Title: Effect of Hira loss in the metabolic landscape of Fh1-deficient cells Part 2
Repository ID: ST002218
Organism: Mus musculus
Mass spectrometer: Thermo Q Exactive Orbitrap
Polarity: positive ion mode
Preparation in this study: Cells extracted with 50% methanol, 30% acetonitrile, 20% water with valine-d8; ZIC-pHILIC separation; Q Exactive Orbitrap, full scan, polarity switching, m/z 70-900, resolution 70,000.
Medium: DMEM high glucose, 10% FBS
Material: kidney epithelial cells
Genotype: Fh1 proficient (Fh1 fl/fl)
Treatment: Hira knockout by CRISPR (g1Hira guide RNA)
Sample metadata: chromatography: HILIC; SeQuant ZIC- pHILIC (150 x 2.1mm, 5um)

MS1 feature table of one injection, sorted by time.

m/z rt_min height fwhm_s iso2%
409.941 12.21 1.0e5 19 -
556.793 12.21 9.9e4 18 -
176.961 12.21 9.7e4 34 -
196.961 12.23 3.2e5 17 -
814.054 12.23 2.3e5 19 -
294.938 12.23 1.0e5 13 -
653.786 12.23 9.8e4 17 -
336.894 12.25 8.5e5 27 -
357.934 12.25 1.3e5 35 -
400.901 12.25 1.2e5 20 -
248.087 12.28 3.8e5 10 -
134.027 12.28 1.6e5 9 -
245.056 12.30 3.2e5 10 -
638.927 12.30 1.9e5 10 -
720.078 12.30 1.4e5 13 -
184.048 12.30 1.3e5 11 -
160.043 12.30 1.3e5 13 -
767.893 12.30 1.1e5 9 -
338.076 12.32 5.9e5 9 -
324.059 12.32 3.1e5 15 -
531.864 12.32 9.9e4 28 -
528.839 12.32 9.4e4 30 -
112.051 12.32 9.3e4 24 -
212.012 12.34 1.0e5 9 -
146.980 12.36 3.4e5 199 -
353.920 12.38 2.3e5 28 -
205.082 12.40 1.1e6 9 -
617.697 12.40 6.4e5 37 -
706.512 12.40 5.4e5 25 -
823.762 12.40 2.6e5 41 -
187.071 12.40 9.6e4 5 -
276.155 12.42 1.7e5 10 -
144.048 12.42 1.7e5 24 -
139.098 12.42 1.2e5 24 -
630.321 12.42 1.2e5 13 -
227.064 12.42 1.1e5 8 -
140.082 12.42 1.0e5 23 -
263.053 12.45 2.1e5 10 -
109.028 12.45 1.7e5 10 -
438.842 12.47 1.1e6 30 -
